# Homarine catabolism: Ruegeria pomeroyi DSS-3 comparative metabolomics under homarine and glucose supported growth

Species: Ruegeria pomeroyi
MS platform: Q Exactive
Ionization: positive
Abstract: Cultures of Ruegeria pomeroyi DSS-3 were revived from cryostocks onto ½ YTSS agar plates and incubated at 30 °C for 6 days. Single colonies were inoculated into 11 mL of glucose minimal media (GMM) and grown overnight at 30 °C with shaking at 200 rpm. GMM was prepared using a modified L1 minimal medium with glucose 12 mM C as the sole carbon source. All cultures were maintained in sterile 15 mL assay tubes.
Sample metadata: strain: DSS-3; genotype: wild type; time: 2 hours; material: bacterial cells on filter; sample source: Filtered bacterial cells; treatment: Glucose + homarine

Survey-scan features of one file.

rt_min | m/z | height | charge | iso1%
1.62 | 231.1589 | 6.6e4 | - | -
1.62 | 277.1283 | 6.3e4 | - | -
1.62 | 241.1069 | 6.3e4 | - | -
1.62 | 357.1521 | 5.4e4 | - | -
1.62 | 408.1875 | 5.2e4 | - | -
1.62 | 230.2115 | 4.9e4 | - | -
1.62 | 182.1540 | 4.5e4 | - | -
1.62 | 396.1860 | 4.5e4 | - | -
1.62 | 192.1383 | 3.7e4 | - | -
1.64 | 217.1070 | 1.9e5 | - | -
1.64 | 296.2066 | 1.5e5 | - | -
1.64 | 350.1811 | 1.0e5 | - | -
1.64 | 354.1759 | 9.6e4 | - | -
1.64 | 372.2588 | 9.6e4 | - | -
1.64 | 199.1805 | 8.2e4 | - | -
1.64 | 490.3218 | 7.6e4 | - | -
1.64 | 351.2201 | 7.5e4 | - | -
1.64 | 163.0753 | 7.5e4 | - | -
1.64 | 564.3587 | 6.3e4 | - | -
1.64 | 356.1914 | 6.1e4 | - | -
1.64 | 454.2280 | 6.0e4 | - | -
1.64 | 239.1278 | 6.0e4 | - | -
1.64 | 213.1121 | 5.2e4 | - | -
1.64 | 119.0687 | 5.2e4 | - | -
1.64 | 346.1859 | 4.8e4 | - | -
1.64 | 162.1044 | 4.8e4 | - | -
1.64 | 171.1015 | 4.8e4 | - | -
1.65 | 294.1546 | 1.4e5 | - | -
1.65 | 342.2485 | 1.3e5 | - | -
1.65 | 170.1540 | 1.3e5 | - | -
1.65 | 254.1596 | 1.1e5 | - | -
1.65 | 398.2022 | 8.3e4 | - | -
1.65 | 372.2224 | 8.2e4 | - | -
1.65 | 259.1176 | 8.1e4 | - | -
1.65 | 149.0597 | 7.9e4 | - | -
1.65 | 237.1332 | 7.0e4 | - | -
1.65 | 225.1484 | 6.2e4 | - | -
1.65 | 341.2362 | 6.1e4 | - | -
1.65 | 153.0910 | 5.6e4 | - | -
1.65 | 214.1800 | 5.5e4 | - | -
1.65 | 219.1379 | 5.0e4 | - | -
1.65 | 548.3646 | 4.8e4 | - | -
1.65 | 299.1100 | 4.6e4 | - | -
1.65 | 243.2067 | 4.0e4 | - | -
1.67 | 340.1602 | 1.2e5 | - | -
1.67 | 180.1593 | 1.2e5 | - | -
1.67 | 222.1336 | 9.3e4 | - | -
1.67 | 205.1071 | 8.8e4 | - | -
1.67 | 356.2277 | 6.3e4 | - | -
1.67 | 328.2328 | 5.7e4 | - | -
1.67 | 107.0859 | 5.3e4 | - | -
1.67 | 121.1014 | 5.3e4 | - | -
1.67 | 107.0706 | 5.2e4 | - | -
1.67 | 214.1437 | 4.2e4 | - | -
1.67 | 262.1649 | 3.8e4 | - | -
1.67 | 164.1070 | 3.4e4 | - | -
1.68 | 520.3332 | 1.5e5 | - | -
1.68 | 144.1383 | 1.1e5 | - | -
1.68 | 287.1122 | 8.0e4 | - | -
1.68 | 326.1809 | 6.7e4 | - | -
1.68 | 173.0809 | 6.2e4 | - | -
1.68 | 105.0450 | 5.8e4 | - | -
1.68 | 444.2795 | 5.4e4 | - | -
1.68 | 327.1049 | 5.1e4 | - | -
1.68 | 151.1117 | 4.2e4 | - | -
1.68 | 133.0860 | 4.1e4 | - | -
1.68 | 270.1911 | 3.9e4 | - | -
1.68 | 184.1332 | 3.5e4 | - | -
1.68 | 197.1173 | 3.1e4 | - | -
1.70 | 226.1801 | 1.4e5 | - | -
1.70 | 282.1546 | 1.3e5 | - | -
1.70 | 97.0652 | 7.7e4 | - | -
1.70 | 191.1277 | 6.1e4 | - | -
1.70 | 317.1594 | 3.8e4 | - | -
1.72 | 282.1910 | 1.3e5 | - | -
1.72 | 428.2123 | 7.9e4 | - | -
1.72 | 198.1853 | 7.8e4 | - | -
1.72 | 280.1391 | 7.7e4 | - | -
1.72 | 186.1488 | 7.3e4 | - | -
1.72 | 169.1223 | 6.9e4 | - | -
1.72 | 177.1121 | 5.7e4 | - | -
1.72 | 298.1858 | 4.9e4 | - | -
1.72 | 252.1442 | 4.7e4 | - | -
1.72 | 348.1652 | 4.7e4 | - | -
1.72 | 292.1754 | 3.5e4 | - | -
1.72 | 260.1857 | 2.9e4 | - | -
1.73 | 200.1645 | 1.4e5 | - | -
1.73 | 149.1173 | 9.0e4 | - | -
1.73 | 183.1016 | 8.1e4 | - | -
1.73 | 123.1170 | 7.7e4 | - | -
1.73 | 73.0655 | 7.7e4 | - | -
1.73 | 221.1697 | 7.5e4 | - | -
1.73 | 198.1488 | 7.0e4 | - | -
1.73 | 310.1495 | 6.0e4 | - | -
1.73 | 130.1228 | 5.6e4 | - | -
1.73 | 264.1442 | 4.5e4 | - | -
1.73 | 120.0810 | 4.1e4 | - | -
1.73 | 182.1176 | 3.9e4 | - | -
1.75 | 196.1696 | 1.0e5 | - | -
1.75 | 180.1019 | 7.7e4 | - | -
1.75 | 358.2436 | 6.1e4 | - | -
1.75 | 269.0996 | 5.9e4 | - | -
1.75 | 247.1176 | 4.1e4 | - | -
1.75 | 317.1229 | 3.8e4 | - | -
1.75 | 172.1332 | 3.7e4 | - | -
1.75 | 100.0509 | 2.8e4 | - | -
1.76 | 268.1754 | 1.3e5 | - | -
1.76 | 328.1965 | 8.5e4 | - | -
1.76 | 402.2694 | 7.3e4 | - | -
1.76 | 105.0449 | 5.7e4 | - | -
1.76 | 314.2173 | 4.4e4 | - | -
1.76 | 424.3265 | 3.8e4 | - | -
1.76 | 203.0620 | 3.3e4 | - | -
1.76 | 199.1693 | 2.7e4 | - | -
1.78 | 136.0757 | 7.0e4 | - | -
1.78 | 128.1071 | 4.9e4 | - | -
1.78 | 150.0914 | 4.5e4 | - | -
1.78 | 573.2515 | 3.5e4 | - | -
1.78 | 261.1333 | 3.4e4 | - | -
1.80 | 193.1435 | 1.7e5 | - | -
1.80 | 184.0604 | 1.2e5 | - | -
1.80 | 218.1387 | 3.6e4 | - | -
1.80 | 162.0913 | 3.2e4 | - | -
1.80 | 133.0636 | 2.9e4 | - | -
1.80 | 166.1227 | 2.7e4 | - | -
1.81 | 383.1035 | 1.2e5 | - | -
1.81 | 216.1958 | 9.0e4 | - | -
1.81 | 210.1700 | 7.7e4 | - | -
1.81 | 212.1645 | 4.8e4 | - | -
1.81 | 172.1525 | 4.5e4 | - | -
1.81 | 394.1961 | 2.5e4 | - | -
1.81 | 188.1645 | 2.4e4 | - | -
1.83 | 302.1961 | 1.7e5 | - | -
1.83 | 135.1016 | 8.0e4 | - | -
1.83 | 173.0743 | 7.1e4 | - | -
1.83 | 394.1710 | 6.5e4 | - | -
1.83 | 340.1967 | 4.7e4 | - | -
1.83 | 158.0965 | 3.6e4 | - | -
1.83 | 124.1122 | 3.1e4 | - | -
1.83 | 223.1539 | 3.0e4 | - | -
1.83 | 193.1587 | 2.3e4 | - | -
1.84 | 219.0569 | 1.4e5 | - | -
1.84 | 253.1645 | 3.4e4 | - | -
1.84 | 168.1383 | 2.3e4 | - | -
1.84 | 211.1441 | 2.3e4 | - | -
1.86 | 117.0549 | 6.9e4 | - | -
1.86 | 134.0903 | 5.6e4 | - | -
1.86 | 327.2011 | 4.9e4 | - | -
1.86 | 165.1122 | 4.1e4 | - | -
1.86 | 359.1320 | 2.6e4 | - | -
1.86 | 109.0651 | 2.4e4 | - | -
1.88 | 207.0587 | 1.0e5 | - | -
1.88 | 122.0715 | 8.9e4 | - | -
1.88 | 142.1226 | 7.1e4 | - | -
1.88 | 142.0975 | 4.2e4 | - | -
1.88 | 160.1332 | 3.0e4 | - | -
1.88 | 220.1182 | 2.4e4 | - | -
1.89 | 146.1175 | 1.6e5 | - | -
1.89 | 144.0808 | 6.1e4 | - | -
1.89 | 222.1124 | 2.1e4 | - | -
1.89 | 399.1260 | 2.0e4 | - | -
1.89 | 388.2177 | 2.0e4 | - | -
1.91 | 108.0811 | 1.2e5 | - | -
1.91 | 324.1656 | 7.6e4 | - | -
1.91 | 158.1176 | 5.2e4 | - | -
1.91 | 140.1070 | 5.1e4 | - | -
1.91 | 228.1594 | 4.1e4 | - | -
1.91 | 191.0307 | 3.8e4 | - | -
1.91 | 84.0813 | 3.6e4 | - | -
1.91 | 302.1849 | 3.2e4 | - | -
1.91 | 126.0915 | 3.2e4 | - | -
1.91 | 308.1339 | 2.5e4 | - | -
1.91 | 438.3065 | 2.3e4 | - | -
1.92 | 283.1752 | 1.1e5 | - | -
1.92 | 298.1567 | 3.4e4 | - | -
1.92 | 430.2281 | 2.7e4 | - | -
1.92 | 386.2020 | 2.6e4 | - | -
1.92 | 156.0808 | 2.2e4 | - | -
1.92 | 224.1644 | 1.8e4 | - | -
1.92 | 475.2970 | 1.6e4 | - | -
1.94 | 140.0818 | 9.0e4 | - | -
1.94 | 103.0870 | 8.5e4 | - | -
1.94 | 268.1390 | 8.3e4 | - | -
1.94 | 289.1281 | 7.1e4 | - | -
1.94 | 89.0715 | 7.0e4 | - | -
1.94 | 343.2953 | 6.8e4 | - | -
1.94 | 168.1019 | 3.8e4 | - | -
1.94 | 289.0683 | 3.1e4 | - | -
1.94 | 171.1016 | 2.1e4 | - | -
1.94 | 257.1016 | 2.1e4 | - | -
1.95 | 233.1019 | 1.5e5 | - | -
1.95 | 273.0943 | 1.3e5 | - | -
1.95 | 329.1207 | 6.0e4 | - | -
1.95 | 125.0599 | 2.9e4 | - | -
1.97 | 143.1067 | 1.0e5 | - | -
1.97 | 356.1915 | 8.9e4 | - | -
1.97 | 192.1595 | 8.8e4 | - | -
1.97 | 380.1550 | 8.2e4 | - | -
1.97 | 125.0963 | 4.3e4 | - | -
1.97 | 344.1915 | 3.3e4 | - | -
1.97 | 345.1158 | 3.0e4 | - | -
1.97 | 209.1385 | 2.9e4 | - | -
1.97 | 182.1904 | 2.9e4 | - | -
1.97 | 165.1468 | 2.2e4 | - | -
1.97 | 78.9563 | 1.7e4 | - | -
1.97 | 145.9856 | 1.7e4 | - | -
1.99 | 326.2171 | 8.6e4 | - | -
1.99 | 236.1128 | 5.7e4 | - | -
1.99 | 225.1097 | 4.4e4 | - | -
1.99 | 197.1223 | 4.2e4 | - | -
1.99 | 130.0652 | 3.8e4 | - | -
1.99 | 610.3261 | 2.7e4 | - | -
1.99 | 248.1857 | 2.4e4 | - | -
2.00 | 296.1702 | 1.8e5 | - | -
2.00 | 196.0969 | 3.0e4 | - | -
2.00 | 85.0654 | 2.5e4 | - | -
2.02 | 256.1754 | 1.4e5 | - | -
2.02 | 167.1067 | 1.2e5 | - | -
2.02 | 185.1173 | 6.1e4 | - | -
2.02 | 150.0853 | 3.4e4 | - | -
2.02 | 220.1543 | 2.5e4 | - | -
2.02 | 149.0961 | 2.1e4 | - | -
2.02 | 262.1437 | 1.8e4 | - | -
2.03 | 141.1134 | 1.3e5 | - | -
2.03 | 248.2219 | 9.4e4 | 1 | 15
2.03 | 116.1072 | 8.3e4 | - | -
2.03 | 229.1912 | 2.9e4 | - | -
2.03 | 152.0950 | 2.0e4 | - | -
2.03 | 65.0267 | 1.8e4 | - | -
2.03 | 210.1063 | 1.8e4 | - | -
2.03 | 404.2486 | 1.7e4 | - | -
2.03 | 538.1635 | 1.7e4 | - | -
2.05 | 105.0450 | 5.7e4 | - | -
2.05 | 226.1284 | 3.9e4 | - | -
2.05 | 117.1025 | 3.2e4 | - | -
2.05 | 396.1864 | 2.2e4 | - | -
2.06 | 191.0913 | 6.0e4 | - | -
2.06 | 273.1890 | 5.1e4 | - | -
2.06 | 174.1489 | 5.1e4 | - | -
2.06 | 342.1759 | 3.8e4 | - | -
2.06 | 297.1737 | 2.7e4 | - | -
2.06 | 216.1595 | 2.6e4 | - | -
2.06 | 98.0969 | 1.9e4 | - | -
2.08 | 135.1016 | 6.3e4 | - | -
2.08 | 199.0401 | 6.0e4 | - | -
2.08 | 117.0913 | 2.8e4 | - | -
2.08 | 209.1023 | 2.4e4 | - | -
2.08 | 338.1443 | 2.2e4 | - | -
2.08 | 306.1809 | 2.1e4 | - | -
2.08 | 193.0950 | 2.0e4 | - | -
2.09 | 152.1281 | 6.5e4 | - | -
2.09 | 269.0997 | 3.8e4 | - | -
2.09 | 176.1280 | 3.7e4 | - | -
2.09 | 157.0837 | 3.0e4 | - | -
2.09 | 277.0949 | 2.4e4 | - | -
2.09 | 299.1489 | 2.2e4 | - | -
2.09 | 222.1489 | 1.9e4 | - | -
2.09 | 493.3271 | 1.8e4 | - | -
2.11 | 164.0838 | 5.8e4 | - | -
2.11 | 238.1648 | 4.8e4 | - | -
2.11 | 290.1597 | 4.5e4 | - | -
2.11 | 400.8875 | 2.4e4 | - | -
2.11 | 105.0698 | 2.2e4 | - | -
2.11 | 236.0729 | 2.1e4 | - | -
2.11 | 292.1754 | 2.1e4 | - | -
2.11 | 253.1755 | 1.9e4 | - | -
2.11 | 211.0966 | 1.6e4 | - | -
2.13 | 370.1706 | 1.9e5 | 1 | 23
2.13 | 89.0602 | 1.8e5 | - | -
2.13 | 240.1804 | 1.1e5 | - | -
2.13 | 155.1178 | 9.7e4 | - | -
2.13 | 60.0582 | 8.8e4 | - | -
2.13 | 174.1124 | 7.8e4 | - | -
2.13 | 335.1333 | 4.8e4 | - | -
2.13 | 96.0812 | 4.6e4 | - | -
2.13 | 232.1543 | 2.5e4 | - | -
2.13 | 226.8672 | 2.0e4 | - | -
2.13 | 265.1281 | 2.0e4 | - | -
2.14 | 112.0760 | 3.5e4 | - | -
2.14 | 184.0968 | 3.1e4 | - | -
2.14 | 244.2272 | 2.7e4 | - | -
2.14 | 537.1659 | 2.4e4 | - | -
2.14 | 213.1470 | 1.9e4 | - | -
2.16 | 312.1650 | 1.3e5 | - | -
2.16 | 300.1650 | 1.3e5 | - | -
2.16 | 283.1385 | 7.6e4 | - | -
2.16 | 382.1706 | 6.8e4 | - | -
2.16 | 152.1069 | 4.7e4 | - | -
2.16 | 384.3581 | 4.2e4 | - | -
2.16 | 316.2846 | 3.5e4 | - | -
2.16 | 209.1222 | 3.4e4 | - | -
2.16 | 89.1079 | 3.1e4 | - | -
2.16 | 427.1745 | 2.6e4 | - | -
2.16 | 381.1878 | 2.5e4 | - | -
2.16 | 227.1635 | 2.4e4 | - | -
2.16 | 332.1853 | 2.1e4 | - | -
2.16 | 244.1908 | 2.1e4 | - | -
2.16 | 186.1851 | 1.9e4 | - | -
2.17 | 341.0929 | 1.7e5 | - | -
2.17 | 267.1073 | 1.2e5 | - | -
2.17 | 289.0891 | 9.5e4 | - | -
2.17 | 124.0758 | 6.8e4 | - | -
2.17 | 363.0749 | 4.1e4 | - | -
2.17 | 187.0966 | 2.7e4 | - | -
2.17 | 253.1160 | 2.6e4 | - | -
2.17 | 285.2000 | 2.5e4 | - | -
2.17 | 265.0694 | 2.3e4 | - | -
2.17 | 246.1334 | 2.2e4 | - | -
2.17 | 65.0267 | 1.8e4 | - | -
2.19 | 140.0818 | 1.2e5 | - | -
2.19 | 110.0716 | 1.1e5 | - | -
2.19 | 102.0666 | 1.1e5 | - | -
2.19 | 89.0715 | 1.1e5 | - | -
2.19 | 117.0661 | 1.0e5 | - | -
2.19 | 128.0819 | 9.4e4 | - | -
2.19 | 138.0662 | 6.8e4 | - | -
2.19 | 154.0974 | 5.9e4 | - | -
2.19 | 133.0761 | 5.3e4 | - | -
2.19 | 100.0510 | 4.6e4 | - | -
2.19 | 115.0874 | 4.3e4 | - | -
2.19 | 142.0975 | 4.0e4 | - | -
2.19 | 358.2070 | 3.8e4 | - | -
2.19 | 202.1074 | 3.5e4 | - | -
2.19 | 152.0818 | 3.2e4 | - | -
2.19 | 126.1027 | 3.1e4 | - | -
2.19 | 169.0859 | 3.0e4 | - | -
2.19 | 188.0917 | 2.9e4 | - | -
2.19 | 61.0485 | 2.8e4 | - | -
2.19 | 149.0743 | 2.4e4 | - | -
2.19 | 280.1655 | 2.3e4 | - | -
2.19 | 340.2679 | 2.1e4 | - | -
2.19 | 211.1077 | 1.8e4 | - | -
2.19 | 297.1919 | 1.8e4 | - | -
2.19 | 230.1751 | 1.7e4 | - | -
2.20 | 181.0259 | 6.4e4 | - | -
2.20 | 281.1229 | 6.1e4 | - | -
2.20 | 227.1752 | 3.7e4 | - | -
2.20 | 315.1577 | 3.5e4 | - | -
2.20 | 858.3524 | 3.4e4 | - | -
2.20 | 129.1024 | 3.1e4 | - | -
2.20 | 198.0526 | 3.1e4 | - | -
2.20 | 150.0267 | 2.5e4 | - | -
2.20 | 243.0868 | 2.5e4 | - | -
2.20 | 302.1962 | 2.4e4 | - | -
2.20 | 296.0452 | 1.9e4 | - | -
2.20 | 167.0815 | 1.9e4 | - | -
2.20 | 122.0603 | 1.8e4 | - | -
2.22 | 298.1493 | 1.5e5 | - | -
2.22 | 126.0550 | 1.4e5 | - | -
2.22 | 155.1066 | 1.1e5 | - | -
2.22 | 279.1338 | 9.6e4 | - | -
2.22 | 204.1230 | 8.2e4 | - | -
2.22 | 213.0732 | 7.6e4 | - | -
2.22 | 156.1019 | 6.8e4 | - | -
2.22 | 136.1028 | 5.8e4 | - | -
2.22 | 203.1390 | 4.8e4 | - | -
2.22 | 137.0710 | 3.8e4 | - | -
2.22 | 342.2022 | 3.4e4 | - | -
2.22 | 228.0976 | 3.4e4 | - | -
2.22 | 198.1125 | 2.9e4 | - | -
2.22 | 299.1625 | 2.8e4 | - | -
2.22 | 203.0913 | 2.8e4 | - | -
2.22 | 305.1226 | 2.7e4 | - | -
2.22 | 215.1389 | 2.7e4 | - | -
2.22 | 165.1386 | 2.7e4 | - | -
2.22 | 184.1332 | 2.6e4 | - | -
2.22 | 298.1858 | 2.3e4 | - | -
2.22 | 134.0813 | 2.1e4 | - | -
2.22 | 278.1236 | 2.0e4 | - | -
2.22 | 322.1494 | 1.9e4 | - | -
2.22 | 246.0975 | 1.7e4 | - | -
2.24 | 99.0445 | 1.8e5 | - | -
2.24 | 292.1388 | 1.2e5 | - | -
2.24 | 874.3466 | 1.1e5 | 1 | 40
2.24 | 269.0629 | 1.1e5 | - | -
2.24 | 152.0705 | 1.0e5 | - | -
2.24 | 138.0549 | 1.0e5 | - | -
2.24 | 342.1759 | 9.7e4 | - | -
2.24 | 286.1494 | 9.7e4 | - | -
2.24 | 142.1226 | 9.6e4 | - | -
2.24 | 229.0706 | 8.9e4 | - | -
2.24 | 166.0862 | 7.0e4 | - | -
2.24 | 186.1124 | 7.0e4 | - | -
2.24 | 316.1971 | 5.9e4 | - | -
2.24 | 275.1598 | 5.3e4 | - | -
2.24 | 328.1608 | 5.1e4 | - | -
2.24 | 185.1173 | 4.7e4 | - | -
2.24 | 338.1809 | 4.7e4 | - | -
2.24 | 268.1389 | 4.6e4 | - | -
2.24 | 250.1285 | 4.6e4 | - | -
2.24 | 228.1214 | 4.2e4 | - | -
2.24 | 360.2476 | 4.1e4 | - | -
2.24 | 257.1492 | 4.1e4 | - | -
2.24 | 231.1338 | 4.1e4 | - | -
2.24 | 193.1022 | 3.7e4 | - | -
2.24 | 326.1443 | 3.7e4 | - | -
2.24 | 241.1049 | 3.7e4 | - | -
2.24 | 120.0809 | 3.5e4 | - | -
2.24 | 229.1546 | 3.4e4 | - | -
2.24 | 254.1597 | 3.4e4 | - | -
